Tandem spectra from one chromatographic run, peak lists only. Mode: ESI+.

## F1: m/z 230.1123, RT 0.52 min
strong, > 25 %: 230.113
weak, ≤ 25 %: 193.094,128.071,135.092,144.076,214.098,183.114,76.040,212.106,147.089,170.056,214.145,184.109,185.062,193.047,211.104,98.062,101.060,131.064,153.047,189.100,216.068,111.053,138.041,158.081,138.990,167.110,145.073

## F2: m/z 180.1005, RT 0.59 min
strong, > 25 %: 180.101
weak, ≤ 25 %: 161.041,96.006,137.091,163.097,178.074,163.069,118.072,163.133

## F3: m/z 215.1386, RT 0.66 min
strong, > 25 %: 116.070,215.142
weak, ≤ 25 %: 168.110,144.101,196.108,182.045,129.064,117.077,154.091,165.086,188.988,152.023,171.146,198.090,213.137,149.937,199.139,198.050,157.084,84.077,110.070,126.091,113.062,155.069,145.094,178.033,182.091,100.038

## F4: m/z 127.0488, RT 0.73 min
strong, > 25 %: 127.050
weak, ≤ 25 %: 84.958,110.023,85.977,97.991

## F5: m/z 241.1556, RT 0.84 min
strong, > 25 %: 241.154
weak, ≤ 25 %: 222.114,167.119,186.046,197.136,83.049,103.040,194.134,83.063,168.039,195.065,206.085,166.098,194.094,197.092,174.095,206.120,81.068,123.058,137.028,215.141,84.962,163.092,141.096,164.079,179.114,224.099,110.068

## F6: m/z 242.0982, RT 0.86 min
strong, > 25 %: 167.116,126.088,205.140,182.078,197.917,226.950,84.960,86.094,113.960,206.125,198.145,230.075,124.039,87.046,134.046,187.870,98.060,119.155,199.075,209.055,216.046,83.085,132.094,164.077,196.042,167.027,196.103,197.132

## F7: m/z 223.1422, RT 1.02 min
strong, > 25 %: 223.143,176.107
weak, ≤ 25 %: 120.082,206.078,159.966,192.061,179.128,209.019,143.073,171.079,180.984,194.140,164.043,84.960,175.060,84.044,101.060,107.047,176.082,167.088,146.021,207.055,135.041

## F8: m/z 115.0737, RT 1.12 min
strong, > 25 %: 115.073,97.065
weak, ≤ 25 %: 90.941,98.053,96.953

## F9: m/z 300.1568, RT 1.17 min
strong, > 25 %: 300.153
weak, ≤ 25 %: 144.105,282.145,283.178,280.008,222.077,187.111,196.099,295.991,201.053,274.928,171.114,205.103,276.122,279.061,135.116,152.077,226.111,240.100,160.074,253.153,194.019,220.758,152.107,182.098,241.152,298.127,134.052

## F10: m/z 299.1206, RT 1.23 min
strong, > 25 %: 126.091,253.158,297.147,239.245,281.156,209.127,291.151,161.986,282.140,248.238,256.045,196.082,185.101,274.122,122.059,182.068,214.108,144.101,191.092,101.058,131.082,175.159,253.120,84.078,111.044,84.053,181.072,252.148

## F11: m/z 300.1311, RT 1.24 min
strong, > 25 %: 214.120,224.095,75.960,283.180,179.078,247.116,145.105,126.087,283.082,298.366,164.100,253.151,112.074,264.119,280.087,282.150,284.133,255.141,100.079,277.908,298.139,197.110,218.070,225.087,216.883,221.093,241.050,152.078

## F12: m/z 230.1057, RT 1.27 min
strong, > 25 %: 86.096,184.134
weak, ≤ 25 %: 211.096,138.089,212.092,185.133,217.218,149.010,168.056,124.088,185.167,115.006,115.997,183.029,183.088,212.130,211.068,168.010,195.097,185.099,142.045,169.062,153.043

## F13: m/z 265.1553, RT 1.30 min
strong, > 25 %: 265.156,166.088
weak, ≤ 25 %: 165.101,139.088,190.031,152.094,201.057,177.158,122.983,261.122,253.053,101.057,167.094,167.121,133.987,203.081,130.082,249.069,148.077,156.096,188.116,247.240,136.073,163.117,83.049,220.132,225.018,246.120

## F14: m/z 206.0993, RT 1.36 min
strong, > 25 %: 188.070,146.058
weak, ≤ 25 %: 118.063,189.074,132.077,143.071,159.092,117.055,144.076,170.060,191.039,115.055,160.080,172.020,194.999,190.074,116.055,134.089,123.078,147.060,206.101,139.056,188.041,119.907,131.023

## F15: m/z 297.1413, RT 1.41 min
strong, > 25 %: 297.143,179.082,279.134
weak, ≤ 25 %: 280.145,133.084,193.090,151.085,142.938,222.117,259.059,295.125,156.075,239.033,267.162,213.108,268.119,187.118,141.053,208.138,136.048,251.140,277.142,263.161,274.031,207.156,255.019,113.056,232.976

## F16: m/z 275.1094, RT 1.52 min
strong, > 25 %: 275.109
weak, ≤ 25 %: 118.084,157.097,231.077,129.098,239.146,250.940,222.000,177.078,192.052,102.055,129.056,134.972,171.139,160.046,256.125,175.091,259.110,181.038,137.078,158.011,228.085,232.085,186.922,241.002,256.168,197.197,221.119

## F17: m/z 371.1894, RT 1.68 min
strong, > 25 %: 371.189
weak, ≤ 25 %: 369.180,200.100,201.117,369.348,123.044,166.099,309.072,353.179,357.084,171.056,251.148,272.150,221.106,243.141,309.928,110.055,176.147,193.106,222.079,260.060,280.130,296.014,107.979,262.961,282.010,227.134,293.124

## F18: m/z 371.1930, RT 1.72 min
strong, > 25 %: 371.191
weak, ≤ 25 %: 200.102,369.123,199.122,242.113,305.156,368.318,146.090,182.094,127.042,156.943,347.090,193.195,369.198,233.748,190.092,232.071,202.114,166.099,184.110,233.093,352.196,183.031,243.940,363.071,164.083,177.935,194.091

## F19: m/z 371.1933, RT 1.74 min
strong, > 25 %: 371.191
weak, ≤ 25 %: 242.116,324.074,369.169,254.988,219.139,327.187,155.074,215.147,214.100,130.088,179.069,235.096,338.006,359.238,125.070,132.101,164.063,369.051,254.921,111.074,274.060,288.050,356.132,147.120,176.025,217.091,224.087

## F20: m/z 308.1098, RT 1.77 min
strong, > 25 %: 308.110
weak, ≤ 25 %: 306.148,150.054,206.053,129.100,229.146,82.060,279.123,148.099,196.858,124.071,134.061,168.083,187.062,193.042,235.103,195.074,191.121,243.064,289.204,295.061,106.061,296.973,260.136,133.084,208.020,275.096,292.088

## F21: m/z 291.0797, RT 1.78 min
strong, > 25 %: 291.083,289.089
weak, ≤ 25 %: 239.077,231.129,289.177,251.080,86.099,222.072,226.116,105.068,173.079,248.129,205.043,193.060,235.152,245.012,248.085,136.074,155.063,168.134,261.098,218.077,222.030,251.002,196.023,207.109,253.146,266.915

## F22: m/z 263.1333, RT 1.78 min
strong, > 25 %: 261.130,263.134
weak, ≤ 25 %: 97.064,245.103,206.102,204.093

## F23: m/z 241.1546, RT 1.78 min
strong, > 25 %: 89.058,133.084,134.089,241.151,90.062
weak, ≤ 25 %: 176.105,178.110,177.116,139.055,196.121,226.051,239.135,150.950,151.097,84.086,87.046,120.084,151.038,181.093,193.096,82.063,150.106,207.068,209.034,194.066,137.961,222.139,230.089

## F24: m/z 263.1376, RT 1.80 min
strong, > 25 %: 261.130,263.136
weak, ≤ 25 %: 243.090

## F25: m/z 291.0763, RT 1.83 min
strong, > 25 %: 289.091,291.079
weak, ≤ 25 %: 247.084,273.087,202.042,252.089,85.064,216.121,111.041,132.048,133.017,177.046,230.122,222.991,275.826,239.076,219.087,190.097,279.078,136.074,171.090,174.996,127.053,132.012,221.940,231.092,140.040,245.128

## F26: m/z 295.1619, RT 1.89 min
strong, > 25 %: 295.163
weak, ≤ 25 %: 86.100,236.102,123.043,254.045,83.047,189.075,177.102,179.082,279.141,176.073,287.076,168.058,293.120,85.056,182.053,233.142,101.061,128.065,279.170,293.141,206.068,126.096,147.069,149.106,187.038,211.114,221.127

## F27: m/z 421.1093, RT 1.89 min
strong, > 25 %: 421.113,419.202
weak, ≤ 25 %: 211.088,402.209,253.152,280.137,304.136,173.093,250.132,185.072,225.158,249.099,271.159,156.981,139.042,154.090,357.917,151.029,140.073,222.108,233.126,175.113,217.150,286.143,419.093,403.187,238.983,305.143

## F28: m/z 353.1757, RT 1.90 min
strong, > 25 %: 353.179,331.058
weak, ≤ 25 %: 304.074,351.159,285.033,351.134,211.080,336.108,160.060,329.016,120.070,234.055,126.093,233.131,250.166,101.062,122.072,252.079,210.115,298.082,255.081,283.013,100.076,168.078,209.026,270.030,328.090,256.110

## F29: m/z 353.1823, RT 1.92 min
strong, > 25 %: 353.178
weak, ≤ 25 %: 136.074,351.158,329.018,331.057,351.077,313.062,139.116,170.024,165.093,294.187,286.118,179.043,237.135,347.035,200.105,232.939,215.027,242.098,250.111,252.084,303.054,335.112,150.087,223.076,237.057,253.129,127.040

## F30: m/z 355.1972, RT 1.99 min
strong, > 25 %: 208.132,295.173,236.131,296.153,218.115,237.123,339.165,96.046,248.089,208.001,206.124,210.119,244.118,178.083,210.003,296.130,145.061,114.077
weak, ≤ 25 %: 179.120,253.163,220.091,79.055,152.072,196.100,203.075,255.134,323.127,176.108

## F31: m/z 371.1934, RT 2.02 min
strong, > 25 %: 371.192
weak, ≤ 25 %: 369.185,369.161,211.118,182.090,285.160,197.112,246.090,291.111,200.115,252.119,225.067,307.128,325.184,356.090,268.120,351.179,154.065,329.012,335.182,101.059,129.063,189.063,150.091,276.796,303.127,185.067,252.084

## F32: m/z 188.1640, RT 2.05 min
strong, > 25 %: 188.165
weak, ≤ 25 %: 109.066,169.074,181.948,111.040,118.087,117.959,88.110,103.052,95.085,164.995,170.158,125.054,154.039,163.939,170.046,109.100,128.950

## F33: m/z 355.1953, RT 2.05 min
strong, > 25 %: 355.194,295.177
weak, ≤ 25 %: 353.207,337.170,206.118,296.144,211.112,236.126,335.171,353.171,229.024,120.083,341.178,353.123,183.157,205.968,232.139,162.092,266.083,178.123,323.103,337.095,224.136,265.722,228.126,295.133,97.945,164.099

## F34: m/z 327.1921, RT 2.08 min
strong, > 25 %: 210.111,325.177
weak, ≤ 25 %: 211.115,311.171,220.120,212.102,164.106,217.080,308.204,123.046,289.119,325.110,312.133,266.188,162.096,225.123,294.129,308.122,93.068,101.062,110.103,215.070,306.137,325.131,125.071,235.058,270.067,178.096

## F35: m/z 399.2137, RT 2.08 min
strong, > 25 %: 399.212,397.198
weak, ≤ 25 %: 144.066,384.177,283.162,390.151,293.098,229.163,315.135,374.056,217.094,268.159,223.106,247.069,331.099,197.064,382.181,149.061,177.052,272.147,97.993,200.075,203.052,160.061,193.105,183.105,365.109,131.068

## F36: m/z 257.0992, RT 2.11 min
strong, > 25 %: 257.099
weak, ≤ 25 %: 140.062,196.091,239.147,239.122,155.048,251.029,238.073,130.050,166.089,125.059,138.000,240.236,151.018,212.039,226.781,202.032,205.015,128.984,137.068,128.067,133.033,133.079,235.040,239.092,240.066,101.108,138.982

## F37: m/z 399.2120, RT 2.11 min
strong, > 25 %: 399.213
weak, ≤ 25 %: 299.161,397.214,397.163,201.062,382.172,252.304,189.006,137.073,284.082,317.130,376.870,120.056,260.072,345.184,179.097,271.988,397.251,101.058,192.049,234.088,253.101,164.085,169.044,221.071,186.097,187.104,221.127

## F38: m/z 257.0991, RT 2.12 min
strong, > 25 %: 257.099
weak, ≤ 25 %: 238.069,239.150,138.019,251.018,229.152,202.037,226.038,153.050,128.056,233.007,149.059,158.104,143.119,158.025,219.073,137.058,202.069,84.959,194.115,183.074,208.082,187.051,215.138,226.144,120.040,198.116,233.138

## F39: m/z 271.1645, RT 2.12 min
strong, > 25 %: 271.164
weak, ≤ 25 %: 136.075,154.086,254.126,161.075,254.998,158.101,98.094,126.089,227.018,194.082,162.109,224.099,166.029,253.113,215.141,180.110,191.075,100.076,205.055,242.121,143.083,174.103,197.148,129.100,141.064,252.114,114.067

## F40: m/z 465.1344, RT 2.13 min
strong, > 25 %: 465.138
weak, ≤ 25 %: 463.192,463.225,462.188,463.149,137.105,224.268,333.149,427.872,98.098,426.715,120.065,132.000,254.094,359.116,213.126,298.954,408.119,129.103,163.065,171.065,224.117,343.139,357.193,449.154,325.108,365.188,372.170

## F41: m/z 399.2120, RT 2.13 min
strong, > 25 %: 399.214,397.204
weak, ≤ 25 %: 299.161,271.067,187.037,238.111,311.169,100.075,163.085,228.120,95.060,254.135,314.091,335.154,196.086,225.131,381.137,391.662,205.967,230.128,256.969,333.029,187.069,221.107,225.072,251.135,164.122,242.081

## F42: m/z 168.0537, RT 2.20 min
strong, > 25 %: 168.053,139.052
weak, ≤ 25 %: 84.961,100.028,125.991,135.050,117.036,120.075,100.995,121.097,126.045,155.045,156.071,80.056,146.033,148.009,143.994,114.972,132.983,162.004,149.068

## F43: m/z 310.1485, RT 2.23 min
strong, > 25 %: 310.145,293.145,202.049,146.027,266.136,209.125,248.053,293.093
weak, ≤ 25 %: 277.160,220.062,229.139,294.153,175.093,171.057,222.115,235.123,267.103,109.035,132.077,130.093,196.126,181.100,173.129,246.084,195.066,231.091,245.088,308.217

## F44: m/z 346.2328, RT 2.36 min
strong, > 25 %: 327.201,133.085,89.059,328.204
weak, ≤ 25 %: 177.111,329.206,344.227,221.137,134.088,283.175,239.149,90.062

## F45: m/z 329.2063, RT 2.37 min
strong, > 25 %: 133.085,327.200,89.059,177.111
weak, ≤ 25 %: 329.205,178.114,283.173,221.137,239.150,134.088,90.062,116.072

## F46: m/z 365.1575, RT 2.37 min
strong, > 25 %: 363.162
weak, ≤ 25 %: 305.157

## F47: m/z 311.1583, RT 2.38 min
strong, > 25 %: 311.161
weak, ≤ 25 %: 309.176,211.109,225.075,280.127,193.096,293.151,181.047,101.060,173.051,275.093,212.109,309.107,183.069,151.046,210.127,153.052,198.073,194.119,209.128,111.057,295.220,247.056,187.131,294.119,162.101,163.058,177.113

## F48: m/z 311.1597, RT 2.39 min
strong, > 25 %: 311.159,309.178,309.162
weak, ≤ 25 %: 293.146,211.108,280.123,275.094,225.076,209.128,193.097,181.049,101.058,109.075,236.087,103.040,149.038,112.041,189.059,226.078,213.085,245.108,173.048,213.121,240.843,295.148,84.080,275.059,175.088

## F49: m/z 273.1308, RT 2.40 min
strong, > 25 %: 273.130
weak, ≤ 25 %: 166.090,187.122,187.071,102.072,129.067,257.138,88.074,173.112,186.094,249.122,87.042,86.094,88.038,155.131,195.086,151.074,157.097,182.101,200.088,222.110,101.062,158.055,235.019,84.081,255.038,137.128,138.053

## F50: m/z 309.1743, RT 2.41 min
strong, > 25 %: 209.129,275.088,225.075,280.122
weak, ≤ 25 %: 231.064,129.025,307.168,181.107,193.096,293.149,307.129,181.053,260.064,226.073,190.046,101.061,160.056,198.066,208.117,247.056,86.096,211.139,283.100,188.199,279.115,161.063,271.093,214.162

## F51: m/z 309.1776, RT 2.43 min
strong, > 25 %: 309.179
weak, ≤ 25 %: 209.128,275.089,225.075,181.105,226.083,180.101,181.048,280.119,173.053,167.076,129.027,242.055,153.054,151.042,231.063,147.092,181.075,182.048,211.137,189.070,97.077,293.109,169.054,190.073,224.065,274.053,104.108

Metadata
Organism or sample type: Homo sapiens
Acquired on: maXis
Preparation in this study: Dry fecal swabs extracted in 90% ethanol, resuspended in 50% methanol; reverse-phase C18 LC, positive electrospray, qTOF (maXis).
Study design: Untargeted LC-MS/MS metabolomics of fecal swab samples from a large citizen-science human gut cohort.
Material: feces
Extract: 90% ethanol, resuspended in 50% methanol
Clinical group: healthy
Project: AmericanGut3K dataset
Repository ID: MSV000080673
